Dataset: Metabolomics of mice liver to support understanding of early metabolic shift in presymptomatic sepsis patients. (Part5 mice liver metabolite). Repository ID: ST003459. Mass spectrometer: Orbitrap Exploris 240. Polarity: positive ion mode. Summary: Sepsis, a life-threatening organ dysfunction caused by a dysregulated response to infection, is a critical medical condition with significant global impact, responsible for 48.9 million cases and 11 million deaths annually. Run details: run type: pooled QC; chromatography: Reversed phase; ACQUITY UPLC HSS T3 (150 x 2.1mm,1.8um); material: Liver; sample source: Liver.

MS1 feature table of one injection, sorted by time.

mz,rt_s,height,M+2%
463.751,401,7.3e5,-
428.204,401,7.0e5,-
702.380,401,6.2e5,-
609.311,401,4.8e5,-
452.244,401,4.8e5,-
828.961,401,4.5e5,-
701.878,401,4.4e5,-
601.356,401,3.8e5,-
468.254,401,3.6e5,-
672.326,401,3.3e5,-
199.180,401,2.8e5,-
609.061,401,2.5e5,-
199.126,401,2.1e5,-
785.404,401,1.6e5,-
771.398,401,1.4e5,-
554.811,402,1.3e6,-
381.213,402,1.3e6,-
354.200,402,1.1e6,-
670.851,402,1.0e6,-
582.810,402,9.5e5,-
845.427,402,7.6e5,-
375.130,402,7.3e5,-
776.410,402,6.7e5,-
643.356,402,6.6e5,-
582.559,402,5.9e5,-
382.177,402,4.9e5,-
207.057,402,4.9e5,-
397.112,402,4.0e5,-
761.420,402,3.1e5,-
201.123,402,2.6e5,-
692.883,402,1.5e5,-
481.295,403,1.2e6,-
605.336,403,6.7e5,-
703.428,403,5.8e5,-
674.052,403,5.3e5,-
412.210,403,3.9e5,-
493.955,403,3.4e5,-
581.326,403,3.0e5,-
562.647,403,2.8e5,-
592.314,403,2.1e5,-
